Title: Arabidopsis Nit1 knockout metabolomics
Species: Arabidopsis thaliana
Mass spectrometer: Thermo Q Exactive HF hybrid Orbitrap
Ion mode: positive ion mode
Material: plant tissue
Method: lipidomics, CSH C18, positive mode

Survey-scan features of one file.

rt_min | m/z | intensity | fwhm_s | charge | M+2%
6.60 | 758.683 | 5.0e5 | 4 | - | -
6.61 | 798.602 | 3.9e6 | 4 | 1 | 15
6.61 | 695.614 | 3.4e6 | 5 | - | -
6.61 | 807.593 | 6.8e5 | 2 | 1 | -
6.61 | 822.645 | 6.1e5 | 4 | 1 | 18
6.62 | 131.163 | 1.8e6 | 7 | - | -
6.62 | 216.095 | 9.5e5 | 64 | - | -
6.62 | 285.258 | 5.8e5 | 7 | 1 | -
6.63 | 562.536 | 1.7e6 | 4 | 1 | 10
6.63 | 696.619 | 1.6e6 | 5 | - | -
6.63 | 327.305 | 9.5e5 | 5 | - | -
6.64 | 585.502 | 7.2e5 | 4 | 1 | -
6.64 | 735.607 | 1.3e6 | 4 | 1 | -
6.64 | 635.614 | 8.6e5 | 4 | 1 | 9
6.65 | 624.557 | 9.9e5 | 3 | 1 | -
6.65 | 629.513 | 5.9e5 | 3 | 1 | -
6.65 | 807.629 | 5.4e5 | 3 | 1 | -
6.65 | 578.661 | 5.1e5 | 3 | 1 | -
6.67 | 214.102 | 1.5e6 | 27 | - | -
6.67 | 159.031 | 8.4e5 | 41 | - | -
6.68 | 407.368 | 1.3e6 | 4 | 1 | -
6.68 | 805.589 | 1.3e6 | 4 | 1 | -
6.68 | 599.483 | 1.3e6 | 4 | 1 | 17
6.68 | 489.374 | 9.4e5 | 4 | 1 | -
6.68 | 395.368 | 6.9e5 | 5 | 1 | -
6.68 | 625.499 | 6.2e5 | 3 | 1 | -
6.68 | 355.264 | 5.3e5 | 3 | - | -
6.68 | 847.575 | 5.1e5 | 4 | - | -
6.69 | 667.546 | 9.4e5 | 3 | - | -
6.69 | 788.609 | 6.2e5 | 5 | - | -
6.69 | 203.180 | 6.0e5 | 3 | - | -
6.69 | 767.634 | 5.2e6 | 3 | 1 | 17
6.69 | 812.694 | 4.4e6 | 4 | 1 | 17
6.69 | 766.653 | 3.8e6 | 3 | - | -
6.69 | 191.107 | 3.5e6 | 3 | 1 | -
6.69 | 811.673 | 1.5e6 | 3 | - | -
6.69 | 475.431 | 1.2e6 | 4 | 1 | -
6.69 | 339.305 | 1.2e6 | 4 | 1 | -
6.69 | 1029.702 | 1.2e6 | 3 | 1 | 33
6.69 | 151.076 | 1.1e6 | 3 | - | -
6.69 | 205.123 | 1.0e6 | 4 | 1 | -
6.69 | 531.421 | 9.3e5 | 3 | 1 | -
6.69 | 557.436 | 9.0e5 | 3 | 1 | -
6.69 | 1024.748 | 9.0e5 | 3 | 1 | 26
6.69 | 217.195 | 8.0e5 | 4 | 1 | -
6.69 | 421.311 | 7.0e5 | 3 | 1 | -
6.69 | 668.550 | 6.6e5 | 3 | - | -
6.69 | 271.243 | 6.6e5 | 4 | - | -
6.69 | 463.430 | 6.1e5 | 3 | 1 | -
6.69 | 748.617 | 5.8e5 | 4 | - | -
6.69 | 463.358 | 5.8e5 | 4 | 1 | -
6.69 | 196.162 | 5.2e5 | 6 | - | -
6.69 | 149.133 | 5.1e5 | 4 | - | -
6.69 | 353.321 | 5.0e5 | 4 | - | -
6.70 | 892.686 | 2.8e6 | 5 | 1 | 18
6.70 | 480.515 | 2.5e6 | 4 | 1 | -
6.70 | 698.632 | 1.4e6 | 6 | - | -
6.70 | 580.546 | 1.3e6 | 4 | 1 | 8
6.70 | 872.710 | 9.8e5 | 5 | - | -
6.70 | 760.699 | 7.4e5 | 4 | 1 | -
6.70 | 543.493 | 6.7e5 | 4 | 1 | -
6.70 | 367.268 | 5.2e5 | 53 | - | -
6.71 | 163.133 | 2.0e6 | 154 | - | -
6.72 | 870.705 | 5.1e6 | 5 | 1 | -
6.73 | 475.415 | 4.0e6 | 4 | 1 | 7
6.73 | 576.536 | 2.5e6 | 4 | 1 | 11
6.73 | 419.353 | 1.7e6 | 3 | 1 | -
6.73 | 812.620 | 1.5e6 | 4 | 1 | 24
6.73 | 531.478 | 1.3e6 | 3 | 1 | -
6.73 | 708.651 | 8.6e5 | 5 | 1 | -
6.73 | 699.636 | 6.1e5 | 5 | - | -
6.73 | 692.599 | 6.1e5 | 4 | 1 | -
6.73 | 137.123 | 6.0e5 | 4 | - | -
6.73 | 862.618 | 5.2e5 | 3 | 1 | -
6.73 | 850.596 | 5.0e5 | 3 | 1 | -
6.74 | 730.651 | 1.1e6 | 3 | 1 | -
6.75 | 682.636 | 4.7e6 | 5 | 1 | 12
6.75 | 695.614 | 1.4e6 | 5 | 1 | -
6.75 | 886.692 | 6.5e5 | 4 | - | -
6.75 | 665.608 | 6.3e5 | 3 | - | -
6.75 | 570.440 | 6.2e5 | 3 | - | -
6.75 | 165.128 | 5.8e5 | 4 | - | -
6.76 | 870.563 | 2.6e6 | 4 | - | -
6.76 | 664.604 | 7.5e5 | 4 | - | -
6.76 | 425.802 | 5.2e5 | 7 | 2 | -
6.76 | 909.603 | 5.0e5 | 3 | - | -
6.78 | 869.559 | 4.8e6 | 4 | - | -
6.78 | 907.596 | 2.6e6 | 4 | 1 | -
6.78 | 586.542 | 1.9e6 | 3 | 1 | 4
6.78 | 551.504 | 1.1e6 | 3 | 1 | -
6.78 | 686.646 | 7.3e5 | 3 | 1 | -
6.79 | 591.497 | 2.2e6 | 3 | 1 | 10
6.80 | 617.603 | 5.1e5 | 4 | 1 | -
6.80 | 325.221 | 5.1e5 | 53 | - | -
6.82 | 156.113 | 1.0e6 | 62 | - | -
6.82 | 456.421 | 6.0e5 | 3 | 1 | -
6.83 | 786.676 | 1.3e6 | 4 | 1 | 20
6.83 | 751.639 | 1.2e6 | 4 | 1 | 19
6.83 | 753.616 | 1.4e6 | 3 | 1 | 15
6.83 | 791.632 | 1.0e6 | 4 | 1 | 19
6.83 | 800.656 | 7.6e5 | 5 | 1 | -
6.84 | 553.441 | 5.2e6 | 5 | 1 | -
6.84 | 612.557 | 4.4e6 | 4 | 1 | 8
6.84 | 748.661 | 3.4e6 | 4 | 1 | 15
6.84 | 758.223 | 3.3e6 | 4 | 1 | 54
6.84 | 617.513 | 2.9e6 | 4 | 1 | 9
6.84 | 693.565 | 2.0e6 | 4 | 1 | 12
6.84 | 869.682 | 6.4e5 | 9 | - | -
6.84 | 577.520 | 5.4e5 | 4 | 1 | -
6.85 | 214.106 | 6.0e5 | 22 | - | -
6.86 | 894.620 | 2.8e6 | 5 | 1 | 19
6.86 | 749.624 | 1.9e6 | 4 | 1 | -
6.86 | 1049.714 | 1.3e6 | 4 | 1 | 23
6.86 | 688.610 | 1.3e6 | 5 | - | -
6.86 | 789.617 | 8.7e5 | 4 | 1 | -
6.86 | 916.603 | 8.2e5 | 6 | 1 | 19
6.86 | 552.433 | 6.5e5 | 6 | - | -
6.86 | 555.448 | 5.2e5 | 5 | - | -
6.87 | 842.665 | 3.4e6 | 4 | 1 | -
6.87 | 1023.698 | 3.0e6 | 4 | 1 | 19
6.87 | 784.661 | 1.9e6 | 5 | 1 | -
6.87 | 1018.742 | 9.7e5 | 4 | - | -
6.87 | 695.614 | 8.5e5 | 5 | 1 | -
6.88 | 191.107 | 1.8e6 | 4 | 1 | -
6.88 | 279.153 | 6.1e5 | 2 | - | -
6.88 | 808.550 | 5.8e5 | 7 | 1 | -
6.89 | 131.163 | 1.6e6 | 3 | - | -
6.89 | 732.667 | 4.5e6 | 4 | 1 | 15
6.89 | 638.609 | 2.4e6 | 4 | 1 | 13
6.89 | 664.625 | 2.2e6 | 4 | 1 | 13
6.89 | 737.622 | 2.2e6 | 4 | 1 | 16
6.89 | 714.656 | 1.5e6 | 4 | 1 | 18
6.89 | 869.559 | 9.6e5 | 7 | 1 | -
6.89 | 760.699 | 8.0e5 | 4 | 1 | 17
6.89 | 1019.741 | 5.7e5 | 4 | - | -
6.90 | 848.581 | 1.5e6 | 5 | 1 | -
6.90 | 686.607 | 1.2e6 | 4 | 1 | -
6.91 | 424.794 | 2.2e6 | 6 | 2 | -
6.91 | 617.603 | 1.9e6 | 4 | 1 | 14
6.91 | 660.592 | 1.1e6 | 4 | 1 | 7
6.91 | 675.606 | 6.8e5 | 4 | 1 | 21
6.93 | 852.674 | 1.4e6 | 5 | 1 | 18
6.93 | 857.628 | 1.3e6 | 5 | 1 | 26
6.94 | 828.694 | 1.3e6 | 4 | 1 | 15
6.94 | 682.636 | 1.0e6 | 4 | 1 | 14
6.94 | 188.055 | 6.6e5 | 58 | - | -
6.94 | 678.604 | 5.0e5 | 4 | - | -
6.95 | 850.675 | 1.6e6 | 3 | 1 | -
6.95 | 656.620 | 1.2e6 | 4 | 1 | 14
6.95 | 668.620 | 8.2e5 | 4 | 1 | -
6.95 | 704.618 | 6.7e5 | 4 | 1 | -
6.96 | 902.552 | 1.3e6 | 4 | 1 | -
6.96 | 887.570 | 1.0e6 | 4 | 1 | 23
6.96 | 805.612 | 5.1e5 | 4 | 1 | 21
6.97 | 214.074 | 6.3e5 | 35 | - | -
6.98 | 411.786 | 6.5e5 | 6 | - | -
6.99 | 901.549 | 2.1e6 | 4 | - | -
6.99 | 413.267 | 1.7e6 | 12 | 1 | -
6.99 | 695.613 | 1.0e6 | 4 | 1 | -
6.99 | 666.605 | 9.8e5 | 3 | 1 | -
6.99 | 209.081 | 8.4e5 | 15 | - | -
6.99 | 436.343 | 7.4e5 | 27 | 1 | -
6.99 | 603.534 | 5.5e5 | 2 | 1 | -
6.99 | 822.566 | 5.4e5 | 4 | 1 | -
6.99 | 324.217 | 2.7e6 | 59 | - | -
6.99 | 721.612 | 5.3e5 | 3 | 1 | -
6.99 | 659.502 | 5.3e5 | 3 | 1 | -
7.00 | 669.544 | 1.7e6 | 3 | 1 | 13
7.02 | 664.588 | 2.0e6 | 4 | 1 | -
7.02 | 826.634 | 4.1e6 | 4 | 1 | 16
7.02 | 821.680 | 2.6e6 | 7 | 1 | 19
7.02 | 648.536 | 1.4e6 | 4 | 1 | 11
7.02 | 848.617 | 1.3e6 | 4 | 1 | -
7.02 | 870.598 | 5.3e5 | 3 | - | -
7.04 | 844.756 | 5.4e5 | 7 | 1 | 27
7.05 | 494.530 | 7.9e5 | 3 | 1 | -
7.05 | 906.702 | 6.4e5 | 4 | 1 | -
7.05 | 882.644 | 5.7e5 | 6 | 1 | 15
7.06 | 822.600 | 2.6e6 | 5 | 1 | 13
7.07 | 868.681 | 1.7e6 | 4 | 1 | 12
7.07 | 880.686 | 1.7e6 | 4 | 1 | 16
7.07 | 1049.713 | 1.6e6 | 4 | 1 | 25
7.07 | 858.704 | 1.2e6 | 4 | 1 | 21
7.07 | 806.535 | 1.2e6 | 5 | 1 | -
7.07 | 844.582 | 7.5e5 | 5 | 1 | -
7.07 | 131.163 | 1.9e6 | 6 | - | -
7.10 | 679.619 | 1.8e6 | 3 | 1 | 22
7.10 | 737.622 | 1.1e6 | 3 | 1 | 19
7.10 | 1044.757 | 5.4e5 | 3 | - | -
7.11 | 789.616 | 3.0e6 | 4 | 1 | 17
7.11 | 750.627 | 1.6e6 | 4 | 1 | -
7.11 | 812.693 | 5.9e5 | 4 | 1 | -
7.11 | 1031.717 | 5.6e5 | 4 | 1 | 15
7.11 | 746.610 | 1.5e6 | 4 | - | -
7.12 | 617.603 | 8.4e5 | 4 | 1 | -
7.12 | 214.106 | 5.8e5 | 12 | - | -
7.13 | 803.597 | 3.6e6 | 6 | 1 | 18
7.13 | 826.673 | 5.6e5 | 5 | - | -
7.13 | 638.588 | 5.2e5 | 3 | 1 | -
7.14 | 828.762 | 1.7e6 | 4 | 1 | 18
